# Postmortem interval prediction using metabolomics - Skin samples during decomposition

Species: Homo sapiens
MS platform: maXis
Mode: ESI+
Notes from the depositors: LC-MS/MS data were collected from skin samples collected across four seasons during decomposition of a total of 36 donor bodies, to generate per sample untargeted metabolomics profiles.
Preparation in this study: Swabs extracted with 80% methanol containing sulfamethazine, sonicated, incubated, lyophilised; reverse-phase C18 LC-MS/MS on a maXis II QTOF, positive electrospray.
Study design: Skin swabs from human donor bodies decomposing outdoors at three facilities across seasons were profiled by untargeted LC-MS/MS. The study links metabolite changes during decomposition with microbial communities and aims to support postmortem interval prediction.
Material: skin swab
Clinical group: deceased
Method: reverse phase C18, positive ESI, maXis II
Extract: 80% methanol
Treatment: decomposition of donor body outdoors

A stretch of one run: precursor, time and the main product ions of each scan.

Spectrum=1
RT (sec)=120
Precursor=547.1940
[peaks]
> 337.1035,1000
> 338.1066,203
> 233.0672,104
//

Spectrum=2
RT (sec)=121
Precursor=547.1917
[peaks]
> 337.1021,1000
> 338.1081,245
> 233.0792,133
> 339.1163,55
//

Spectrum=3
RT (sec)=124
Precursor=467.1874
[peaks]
> 233.0800,1000
> 223.0942,722
> 423.1984,526
> 155.0244,504
> 349.0677,496
> 311.2523,444
> 305.0706,406
> 340.0612,391
> 465.1582,368
> 323.1381,353
> 337.0980,346
> 262.1084,331
> 267.1392,331
> 291.1007,331
//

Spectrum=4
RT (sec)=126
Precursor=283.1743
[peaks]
> 133.0832,1000
> 115.0758,731
> 151.0744,639
> 265.2492,639
> 199.1686,631
> 232.0836,613
> 247.2455,563
> 191.1764,546
> 177.1109,538
> 264.0698,529
> 280.9860,488
> 167.1384,454
> 266.2646,454
> 177.1632,445
//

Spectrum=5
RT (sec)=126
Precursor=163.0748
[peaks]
> 163.0724,1000
> 105.0322,304
> 107.0514,109
//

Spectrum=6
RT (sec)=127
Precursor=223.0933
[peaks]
> 144.8515,1000
> 99.0429,775
> 167.1126,775
> 177.1164,758
> 185.0824,662
> 201.0429,581
> 106.9609,516
//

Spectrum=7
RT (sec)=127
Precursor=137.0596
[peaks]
> 137.0570,1000
> 96.0855,124
//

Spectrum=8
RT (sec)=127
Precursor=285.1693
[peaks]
> 265.2493,1000
> 283.1494,589
> 268.1077,536
> 247.2426,483
> 181.1569,386
> 110.0990,353
> 195.1763,333
> 125.0986,285
> 220.0341,280
> 266.2068,280
> 267.1282,280
> 266.1492,275
> 267.1987,271
> 260.9582,266
//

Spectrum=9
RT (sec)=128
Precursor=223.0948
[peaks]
> 223.0909,1000
> 207.0856,301
> 196.1155,218
> 203.0590,177
> 91.0557,159
> 162.0903,156
> 207.1055,156
> 186.0545,150
> 183.0679,133
> 207.0233,130
> 163.1200,100
> 213.9791,94
> 163.1645,91
> 176.1196,86
//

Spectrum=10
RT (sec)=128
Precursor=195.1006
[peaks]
> 195.0982,1000
> 149.1033,145
//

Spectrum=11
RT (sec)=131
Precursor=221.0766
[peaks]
> 178.1173,1000
> 176.0312,791
> 161.0537,763
> 98.9717,694
> 168.1085,681
> 105.0329,639
> 83.0829,597
> 100.9119,500
> 125.0572,208
//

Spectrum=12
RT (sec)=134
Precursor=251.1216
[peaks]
> 251.1189,1000
> 221.2577,185
> 191.0759,169
> 85.0292,166
> 206.0303,152
> 249.0390,132
> 216.1082,127
> 209.0801,118
> 219.0251,118
> 179.1030,113
> 160.0441,99
> 223.0843,99
> 117.0899,90
> 167.0757,81
//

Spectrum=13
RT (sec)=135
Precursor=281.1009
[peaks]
> 263.0875,1000
> 185.0800,753
> 169.0378,399
> 127.0326,337
> 222.0807,261
> 203.0203,235
> 183.0595,227
> 170.0527,221
> 206.0454,204
> 241.0173,204
> 265.2284,201
> 180.0757,193
> 187.0341,187
> 161.1210,181
//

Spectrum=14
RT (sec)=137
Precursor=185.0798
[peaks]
> 153.0538,1000
> 107.0882,632
> 153.0339,527
> 167.0934,509
> 125.0669,430
> 126.0276,298
> 128.8571,167
//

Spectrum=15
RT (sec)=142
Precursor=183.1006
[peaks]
> 183.0978,1000
> 164.0573,284
> 179.0774,246
> 99.0667,237
> 177.9734,225
> 107.0776,208
> 159.9612,203
> 165.0867,140
> 179.0520,136
> 96.8934,47
//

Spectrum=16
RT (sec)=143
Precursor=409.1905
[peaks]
> 409.1852,1000
> 357.2148,170
> 209.0879,152
> 205.0262,146
> 343.1833,136
> 211.0627,130
> 407.1909,128
> 223.0764,118
> 129.0914,110
> 384.2368,110
> 237.1149,105
> 190.9956,101
> 199.0946,97
> 233.0593,97
//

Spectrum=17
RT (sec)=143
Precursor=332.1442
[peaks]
> 149.0603,1000
> 105.0340,221
> 150.0646,218
> 277.1266,99
> 85.0312,89
> 330.2052,88
> 214.0878,85
> 151.0658,83
> 277.1640,80
> 152.0816,76
> 193.1269,75
> 313.0900,75
> 172.1223,73
> 185.1351,72
//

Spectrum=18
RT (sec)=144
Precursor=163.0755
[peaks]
> 163.0777,1000
> 105.0325,733
> 134.1034,74
> 160.0335,59
//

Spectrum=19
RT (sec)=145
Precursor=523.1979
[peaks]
> 337.1023,1000
> 338.1147,436
> 283.1419,233
> 283.1199,165
> 490.8106,135
> 332.0683,123
> 337.0249,113
> 393.2251,113
> 338.0365,110
> 359.1290,101
> 228.9196,98
> 250.8974,96
> 368.3723,93
> 227.0879,90
//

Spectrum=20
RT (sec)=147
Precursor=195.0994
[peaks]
> 195.0983,1000
> 169.0523,191
> 169.0809,103
> 167.0289,59
> 108.0279,44
//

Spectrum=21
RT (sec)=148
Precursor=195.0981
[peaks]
> 101.0587,1000
> 116.0058,1000
> 148.0671,942
> 179.0984,827
> 172.9537,808
//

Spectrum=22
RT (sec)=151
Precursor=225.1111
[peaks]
> 225.1101,1000
> 105.0371,365
> 209.1559,340
> 207.1228,250
> 182.0413,235
> 167.1030,193
> 161.0980,190
> 189.1110,160
> 207.0882,151
> 180.1513,145
> 125.0267,139
> 178.9600,130
> 201.0558,130
> 167.0602,117
//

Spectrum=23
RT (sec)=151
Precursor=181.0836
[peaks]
> 181.0831,1000
> 99.0297,191
> 95.0796,182
> 165.0822,130
> 177.9814,123
> 159.9725,119
> 154.0947,110
//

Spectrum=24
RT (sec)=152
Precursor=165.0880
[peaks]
> 165.0910,1000
> 105.0267,133
> 131.9459,83
> 100.9703,66
> 162.0102,63
> 97.0123,60
> 106.0378,56
> 97.9907,27
//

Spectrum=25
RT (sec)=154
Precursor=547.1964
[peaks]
> 337.1060,1000
> 338.1081,229
> 233.0757,111
//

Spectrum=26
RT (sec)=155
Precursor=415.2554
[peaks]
> 133.0887,1000
> 413.2686,616
> 89.0617,594
> 221.1405,437
> 101.0765,313
> 265.1765,286
> 284.0443,281
> 301.1432,268
> 251.1009,259
> 295.0894,259
> 413.3256,254
> 229.0970,250
> 99.0494,246
> 177.1098,241
//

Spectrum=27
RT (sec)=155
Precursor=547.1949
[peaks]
> 337.1048,1000
> 338.1089,190
> 233.0791,154
> 339.1047,58
//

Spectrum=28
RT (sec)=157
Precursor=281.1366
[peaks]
> 281.1365,1000
> 195.1742,163
> 279.1397,148
> 265.1452,125
> 109.0917,112
> 227.2045,112
> 95.0703,109
> 95.0851,109
> 249.0487,98
> 179.0847,91
> 263.9682,88
> 143.1079,85
> 197.0726,85
> 237.0776,85
//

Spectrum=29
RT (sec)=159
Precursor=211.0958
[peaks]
> 149.0593,1000
> 105.0280,306
> 150.0671,77
> 109.1094,69
> 164.1403,62
> 106.0352,60
> 207.0697,57
> 196.9882,54
> 207.0926,54
> 113.1302,50
> 193.0315,48
> 169.0994,47
> 149.0050,47
> 197.0061,42
//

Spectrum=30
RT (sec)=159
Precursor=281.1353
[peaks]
> 281.1337,1000
> 247.2510,265
> 125.0846,214
> 177.1139,195
> 263.1339,195
> 279.0836,184
> 265.1404,176
> 223.0930,173
> 239.0644,173
> 231.0611,170
> 97.1073,168
> 173.1164,165
> 182.9985,159
> 123.1154,151
//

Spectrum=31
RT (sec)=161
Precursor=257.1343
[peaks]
> 257.1375,1000
> 215.0407,448
> 221.1521,403
> 233.0494,383
> 235.0687,343
> 121.0863,338
> 171.1039,338
> 163.0814,328
> 195.0517,323
> 217.0755,313
> 121.0987,299
> 193.0433,289
> 105.0373,274
> 193.1281,259
//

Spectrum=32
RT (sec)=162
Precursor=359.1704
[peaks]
> 163.0802,1000
> 235.0877,215
> 105.0304,157
> 91.0555,153
> 357.1938,149
> 249.1111,126
> 343.1360,125
> 227.0890,119
> 155.0710,113
> 135.1164,104
> 167.0745,98
> 183.0969,98
> 227.1541,96
> 357.1646,96
//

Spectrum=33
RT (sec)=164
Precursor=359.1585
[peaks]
> 163.0739,1000
> 105.0333,489
> 162.9718,168
> 174.9827,164
> 163.0387,155
> 211.1390,152
> 143.1065,134
> 160.9413,130
> 357.1180,114
> 356.0373,102
> 337.2105,100
> 259.1525,98
> 357.1947,98
> 323.2256,95
//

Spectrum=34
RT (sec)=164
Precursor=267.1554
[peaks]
> 267.1537,1000
> 249.1115,386
> 250.1154,64
> 121.0516,52
> 227.1966,45
> 153.0354,42
> 182.1195,40
> 193.0851,40
> 95.0889,36
> 138.0953,36
> 145.1025,36
> 119.0914,36
> 137.1333,34
> 248.2425,33
//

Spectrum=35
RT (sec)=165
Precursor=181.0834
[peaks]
> 181.0847,1000
> 151.0670,116
> 175.9858,108
> 131.9684,104
> 141.0924,104
> 162.0659,104
> 163.0769,85
> 141.9578,80
> 163.1304,68
> 123.0474,57
> 124.9832,49
> 159.9599,27
//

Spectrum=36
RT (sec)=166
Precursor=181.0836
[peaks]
> 181.0834,1000
> 159.9675,224
> 113.9655,214
> 99.0492,175
> 159.9198,159
> 163.0840,146
> 120.9615,102
> 153.0583,102
> 107.0194,29
//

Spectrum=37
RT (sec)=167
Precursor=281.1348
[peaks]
> 281.1318,1000
> 225.1137,281
> 265.1393,205
> 193.1145,182
> 265.2411,166
> 263.1707,163
> 183.0875,158
> 98.0701,155
> 209.1882,155
> 263.1456,155
> 199.1304,153
> 186.0329,150
> 147.0382,142
> 179.0289,126
//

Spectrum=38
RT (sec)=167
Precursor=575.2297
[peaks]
> 365.1364,1000
> 337.0988,800
> 261.1078,434
> 366.1390,295
> 262.1169,145
> 338.1147,114
> 338.0854,88
> 339.1079,87
> 287.0596,83
> 233.0779,78
> 371.1929,64
> 337.0155,63
> 255.0620,55
> 265.1484,55
//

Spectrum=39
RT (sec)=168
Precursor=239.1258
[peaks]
> 163.0774,1000
> 105.0360,978
> 239.1227,593
> 163.1035,282
> 117.0913,240
> 107.0984,183
> 99.0466,173
> 234.0659,173
> 164.0757,163
> 181.0907,163
> 237.1136,151
> 192.1044,147
> 203.0865,135
> 223.1023,135
//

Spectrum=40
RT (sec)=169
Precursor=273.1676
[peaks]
> 105.0375,1000
> 160.9977,870
> 237.1874,727
> 181.0834,714
> 95.0878,559
> 183.0581,559
> 179.0012,532
> 143.9954,506
> 222.0573,415
> 146.1147,312
//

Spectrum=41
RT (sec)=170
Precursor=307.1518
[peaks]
> 290.1742,1000
> 173.1325,888
> 261.0611,696
> 149.1041,674
> 126.9822,629
> 305.0833,618
> 106.0388,595
> 249.1189,595
> 229.0781,584
> 289.1508,562
> 179.0145,506
> 305.0505,461
> 266.0096,438
> 289.1810,360
//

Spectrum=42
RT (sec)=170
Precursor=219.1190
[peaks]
> 173.1160,1000
> 201.1151,620
> 109.1048,520
> 215.0215,457
> 105.0301,343
> 189.1000,317
> 174.1204,267
> 183.1100,240
> 163.0842,190
> 85.0301,180
> 161.9757,180
> 118.0823,177
> 131.0732,163
> 137.0949,163
//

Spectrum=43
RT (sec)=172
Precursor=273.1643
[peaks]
> 273.1663,1000
> 257.1386,81
> 237.1529,70
> 271.1116,51
> 239.1379,45
> 219.0518,39
> 271.1844,21
> 203.0435,15
//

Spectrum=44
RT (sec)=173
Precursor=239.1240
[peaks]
> 163.0761,1000
> 239.1276,208
> 181.0449,191
> 105.0353,154
> 197.1137,137
> 117.0951,86
> 181.1005,83
> 164.0840,76
> 123.0442,72
> 106.0460,71
> 109.0997,69
> 152.0608,69
> 231.0626,62
> 163.0295,61
//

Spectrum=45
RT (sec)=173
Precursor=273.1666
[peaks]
> 273.1652,1000
> 96.0504,191
> 170.9780,171
> 105.0344,166
> 264.0076,163
> 88.9524,141
> 194.1305,134
> 271.2331,134
> 157.0478,121
> 222.1211,121
> 235.0780,121
> 237.0754,119
> 251.0791,116
> 237.1020,109
//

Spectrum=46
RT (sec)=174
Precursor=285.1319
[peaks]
> 285.1282,1000
> 185.1859,316
> 128.1545,211
> 267.0568,208
> 223.1690,187
> 193.0885,182
> 83.0827,176
> 99.0360,176
> 248.2437,174
> 265.2500,174
> 265.2167,168
> 129.1200,163
> 203.0368,163
> 121.0997,150
//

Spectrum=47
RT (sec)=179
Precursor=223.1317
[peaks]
> 223.1294,1000
> 105.0280,81
> 205.1239,77
> 159.0711,68
> 181.0008,67
> 163.1143,61
> 85.0136,60
> 107.0688,58
> 124.9907,56
> 177.9594,56
> 207.1383,54
> 188.1167,52
> 144.9962,50
> 212.0262,50
//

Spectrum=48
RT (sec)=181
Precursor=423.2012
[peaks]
> 167.0715,1000
> 180.9890,170
> 261.0980,157
> 356.1434,148
> 185.1202,146
> 168.0750,141
> 193.0878,120
> 265.1371,105
> 405.1940,104
> 406.2172,95
> 262.1134,93
> 193.0766,92
> 355.1483,80
> 388.1832,80
//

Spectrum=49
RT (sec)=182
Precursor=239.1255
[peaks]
> 163.0750,1000
> 239.1220,666
> 164.0802,445
> 163.0571,343
> 177.0613,332
> 106.0333,279
> 105.0362,207
> 220.1449,202
> 221.1030,182
> 221.1619,171
> 123.0759,166
> 161.1144,152
> 202.1005,149
> 203.1092,144
//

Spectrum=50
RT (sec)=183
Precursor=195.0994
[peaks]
> 195.0987,1000
> 167.0277,71
> 133.1019,66
> 179.1054,62
> 101.0591,60
> 155.1076,60
> 162.0690,54
> 109.0656,48
//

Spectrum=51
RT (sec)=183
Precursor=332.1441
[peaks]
> 149.0597,1000
> 150.0662,175
> 328.0863,132
> 149.0318,131
> 310.0994,111
> 122.0336,105
> 162.9842,99
> 207.1048,85
> 187.1393,80
> 267.0546,80
> 219.0967,74
> 137.1355,73
> 311.1082,73
> 315.1241,73
//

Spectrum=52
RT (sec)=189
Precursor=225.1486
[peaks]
> 207.1417,1000
> 169.1256,576
> 126.0610,533
> 191.1145,525
> 209.1482,504
> 109.0924,482
> 107.0092,453
> 207.0951,401
> 208.1205,401
> 105.0310,358
> 181.8220,336
> 149.0920,321
> 172.9924,299
> 155.1084,277
//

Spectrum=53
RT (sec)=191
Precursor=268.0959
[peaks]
> 209.1093,1000
> 249.1072,984
> 249.1499,719
> 165.0937,625
> 191.1070,625
> 123.0813,578
> 231.1403,562
> 265.1252,492
> 133.1052,484
> 120.0882,422
> 174.9687,422
> 231.1077,406
> 104.9712,391
> 148.9716,375
//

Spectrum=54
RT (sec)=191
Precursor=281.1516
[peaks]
> 107.0453,1000
> 265.2461,550
> 187.1114,490
> 109.1015,431
> 127.0406,342
> 275.0936,342
> 188.1175,322
> 210.9202,322
> 264.0559,317
> 269.0433,312
> 219.0175,307
> 187.0347,297
> 265.1513,297
> 136.1203,292
//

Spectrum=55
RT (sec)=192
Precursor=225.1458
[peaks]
> 225.1436,1000
> 109.1063,107
> 99.0409,106
> 95.0478,89
> 209.1117,65
> 139.0931,60
> 222.0020,56
> 165.0571,54
> 183.1158,53
> 124.0780,50
> 189.1229,49
> 207.1194,46
> 209.1550,44
> 207.1395,38
//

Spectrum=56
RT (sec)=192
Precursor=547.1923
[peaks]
> 337.1033,1000
> 338.1063,188
> 233.0736,169
> 337.0365,61
//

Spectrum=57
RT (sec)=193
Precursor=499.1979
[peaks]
> 337.1093,1000
> 337.0760,498
> 338.1099,366
> 291.1228,287
> 261.1135,230
> 484.7027,191
> 314.6827,165
> 497.1915,165
> 335.1861,148
> 497.2550,144
> 190.0482,138
> 205.0579,136
> 258.0858,132
> 273.0746,132
//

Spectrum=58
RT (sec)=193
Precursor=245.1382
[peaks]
> 245.1351,1000
> 154.0978,209
> 221.0199,200
> 125.0479,175
> 189.1153,156
> 209.0234,134
> 183.1378,131
> 189.0910,128
> 181.1042,125
> 199.0755,106
> 243.2195,106
> 140.1199,72
//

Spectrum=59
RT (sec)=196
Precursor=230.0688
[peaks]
> 230.0702,1000
> 105.0341,994
> 197.0122,545
> 215.0235,486
> 150.0624,344
> 149.0471,258
> 212.0963,230
> 106.0374,202
> 207.0485,200
> 225.0670,177
> 160.9934,164
> 151.0595,141
> 163.0300,139
> 178.9970,108
//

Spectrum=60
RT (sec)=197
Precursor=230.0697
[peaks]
> 105.0334,1000
> 230.0695,650
> 215.0223,627
> 149.0596,365
> 197.0133,246
> 212.0967,236
> 207.0570,184
> 196.9863,179
> 225.0616,164
> 150.0642,159
> 160.9929,157
> 162.9871,135
> 181.0362,128
> 160.9607,97
//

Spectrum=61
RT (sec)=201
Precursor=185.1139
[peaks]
> 185.1154,1000
> 163.1157,135
> 163.0922,105
> 168.1105,89
> 125.0891,77
> 97.0909,70
> 181.8725,67
> 167.1056,65
> 170.0546,65
> 121.1010,24
//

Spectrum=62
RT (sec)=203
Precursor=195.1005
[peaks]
> 195.0983,1000
> 166.0818,253
> 105.0344,135
> 179.1081,121
> 191.0571,66
//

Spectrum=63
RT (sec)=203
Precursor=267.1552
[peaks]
> 267.1547,1000
> 249.1340,248
> 231.0881,164
> 189.1332,131
> 233.0786,100
> 178.1362,90
> 209.1237,89
> 243.0706,83
> 249.0978,78
> 251.1997,78
> 231.1411,74
> 248.1364,74
> 175.1458,72
> 223.0753,72
//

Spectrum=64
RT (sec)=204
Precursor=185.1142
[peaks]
> 185.1157,1000
> 163.1182,141
> 181.1269,131
> 145.0643,103
> 124.0529,99
> 107.0545,92
> 161.9635,89
> 183.0945,74
> 167.1064,72
> 167.1419,57
//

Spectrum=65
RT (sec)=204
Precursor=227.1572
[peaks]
> 149.0591,1000
> 211.0983,761
> 139.0732,340
> 105.0328,279
> 151.0937,190
> 124.0886,188
> 193.0631,155
> 127.1095,147
> 208.1234,147
> 181.0846,137
> 191.1384,137
> 119.0498,135
> 150.0683,129
> 173.0955,129
//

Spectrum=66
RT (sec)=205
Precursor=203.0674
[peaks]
> 109.1038,1000
> 105.0331,810
> 197.0171,810
> 187.1071,758
> 106.0329,707
> 160.9768,620
> 178.9188,586
//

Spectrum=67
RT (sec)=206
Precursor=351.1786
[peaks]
> 235.0924,1000
> 349.2068,529
> 349.1614,513
> 333.2007,429
> 139.0315,383
> 189.0397,363
> 333.1725,271
> 307.1389,267
> 321.0934,263
> 297.0984,258
> 159.1046,242
> 160.9925,242
> 191.0678,242
> 293.1374,229
//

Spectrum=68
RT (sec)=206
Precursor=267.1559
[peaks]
> 267.1553,1000
> 105.0300,289
> 161.1004,118
> 261.0800,108
> 205.0872,106
> 187.1405,104
> 179.1137,91
> 234.8338,91
> 99.0443,86
> 211.0674,86
> 161.1367,85
> 248.1019,85
> 244.0534,83
> 239.1044,81
//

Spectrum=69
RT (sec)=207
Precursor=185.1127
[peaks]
> 185.1151,1000
> 161.1041,138
> 111.0489,78
> 179.0968,67
> 181.0413,65
> 163.1148,64
> 145.0173,61
> 167.0559,58
> 127.0995,49
> 163.0030,29
> 149.1203,23
//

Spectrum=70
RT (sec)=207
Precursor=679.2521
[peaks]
> 365.1364,1000
> 337.1045,443
> 366.1368,225
> 338.1085,164
//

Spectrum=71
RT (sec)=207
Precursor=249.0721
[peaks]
> 249.0734,1000
> 129.0523,371
> 159.0853,106
> 153.0850,99
> 167.1237,94
> 175.1028,87
> 215.0020,84
> 191.9701,82
> 220.9750,77
> 197.0129,73
> 130.0559,71
> 227.0643,68
> 130.8371,63
> 185.1085,56
//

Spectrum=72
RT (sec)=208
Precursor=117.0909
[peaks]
> 117.0942,1000
> 89.0584,191
> 75.0347,18
//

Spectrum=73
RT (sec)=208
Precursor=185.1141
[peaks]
> 185.1141,1000
> 181.1283,262
> 163.1153,214
> 173.0781,174
> 169.1183,102
> 167.1034,91
> 97.9911,85
> 109.1051,85
> 163.0380,61
> 181.0581,48
//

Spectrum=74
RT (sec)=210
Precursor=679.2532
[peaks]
> 365.1356,1000
> 337.1048,469
> 366.1385,229
> 338.1068,77
> 367.1400,41
//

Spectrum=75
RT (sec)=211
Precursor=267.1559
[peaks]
> 267.1559,1000
> 249.1317,97
> 231.1397,85
> 173.0304,71
> 182.1006,70
> 120.0521,67
> 207.0890,58
> 249.0464,56
> 250.0854,56
> 251.1489,56
> 201.1007,55
> 250.1496,55
> 178.0027,54
> 245.0318,53
//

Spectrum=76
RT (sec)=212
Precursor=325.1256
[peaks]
> 325.1244,1000
> 323.1526,235
> 107.0799,200
> 267.1363,200
> 164.0705,190
> 109.1006,185
> 117.0556,185
> 131.0859,180
> 323.1801,180
> 141.0809,175
> 173.9830,172
> 165.0564,165
> 205.1104,159
> 272.1981,147
//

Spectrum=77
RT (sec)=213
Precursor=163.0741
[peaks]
> 163.0778,1000
> 105.0310,647
> 145.0976,107
> 107.0723,102
> 106.0242,100
> 153.0163,71
> 145.0633,57
> 112.8845,45
//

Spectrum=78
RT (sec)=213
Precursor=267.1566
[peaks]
> 267.1559,1000
> 198.9758,110
> 97.0693,107
> 230.0837,97
> 223.1182,94
> 209.1119,91
> 222.1161,90
> 240.0634,90
> 105.0318,87
> 209.0912,87
> 209.0431,80
> 137.0748,77
> 170.0597,77
> 253.0161,77
//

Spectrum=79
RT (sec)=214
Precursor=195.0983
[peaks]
> 172.9854,1000
> 111.0784,954
> 179.0021,841
> 107.0857,818
> 149.1265,568
//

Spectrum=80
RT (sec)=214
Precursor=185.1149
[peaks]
> 185.1119,1000
> 167.1069,222
> 161.1069,173
> 93.0677,156
> 169.1166,148
> 163.1228,130
> 167.1331,128
> 165.9594,117
> 181.1257,112
> 163.0976,105
> 145.1024,66
//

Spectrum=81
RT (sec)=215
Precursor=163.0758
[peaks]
> 163.0788,1000
> 105.0327,411
> 144.1074,71
//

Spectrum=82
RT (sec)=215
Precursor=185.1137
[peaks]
> 185.1149,1000
> 163.1175,124
> 98.0679,107
> 181.1174,90
> 98.0985,74
> 106.0064,64
> 149.0952,62
> 169.0960,60
> 163.1473,55
//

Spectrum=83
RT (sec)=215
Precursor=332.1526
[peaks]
> 149.0573,1000
> 150.0657,192
> 151.0783,114
> 330.1614,101
> 241.1550,100
> 107.0855,94
> 279.1697,89
> 313.1561,89
> 217.1212,88
> 252.0752,83
> 278.2000,83
> 314.0568,81
> 104.9830,80
> 125.0966,80
//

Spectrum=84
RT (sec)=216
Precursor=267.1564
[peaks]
> 267.1544,1000
> 85.1062,86
> 227.0822,81
> 173.0856,77
> 108.9609,76
> 161.0997,68
> 191.1423,60
> 106.0336,59
> 179.1276,59
> 248.1188,58
> 81.0319,56
> 167.0708,56
> 141.0936,52
> 213.1279,50
//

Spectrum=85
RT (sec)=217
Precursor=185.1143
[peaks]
> 185.1136,1000
> 163.0971,108
> 167.1026,95
> 145.0995,89
> 181.1223,89
> 105.0319,82
> 148.1171,82
> 163.1199,70
> 124.0815,63
> 139.1131,58
> 150.0782,42
//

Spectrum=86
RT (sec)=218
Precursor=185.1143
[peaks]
> 185.1139,1000
> 138.0962,95
> 163.0986,84
> 139.1000,83
> 166.0966,83
> 100.9975,61
> 111.1033,60
> 181.1248,55
> 161.9306,51
> 167.1051,46
//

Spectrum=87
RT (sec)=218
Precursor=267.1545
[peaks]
> 249.1401,1000
> 251.1664,623
> 105.0308,594
> 95.0857,449
> 189.1250,427
> 167.0665,420
> 223.1585,398
> 205.1596,391
> 241.1105,391
> 212.9778,275
> 250.1520,253
> 245.0452,246
> 171.1172,239
> 151.0676,188
//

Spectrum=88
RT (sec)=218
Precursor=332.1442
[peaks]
> 149.0612,1000
> 315.0937,108
> 193.1304,72
> 183.0702,66
> 209.1266,64
> 245.0986,64
> 257.0676,64
> 171.0196,63
> 332.1482,62
> 209.1047,61
> 281.1617,58
> 106.0394,55
> 226.1410,54
> 277.2191,52
//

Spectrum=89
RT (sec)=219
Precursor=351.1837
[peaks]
> 349.1611,1000
> 349.2020,796
> 335.1873,187
> 163.0739,160
> 193.1181,160
> 211.1232,158
> 179.0510,156
> 215.1374,156
> 215.1768,153
> 331.1895,142
> 224.0730,131
> 349.0921,131
> 305.0529,120
> 325.0268,118
//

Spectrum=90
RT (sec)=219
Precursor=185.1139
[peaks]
> 185.1153,1000
> 167.1067,207
> 179.9784,154
> 163.0890,121
> 161.9775,76
> 181.1256,73
> 132.9677,71
> 157.1274,63
> 179.0031,60
> 170.0517,48
> 181.0024,44
//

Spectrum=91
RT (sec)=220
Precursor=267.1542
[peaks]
> 267.1522,1000
> 167.1067,150
> 261.0582,148
> 151.1144,136
> 261.0876,120
> 249.1631,108
> 179.0522,102
> 189.1331,100
> 131.0834,96
> 250.1125,96
> 197.1469,89
> 265.1477,81
> 156.0591,79
> 231.1213,73
//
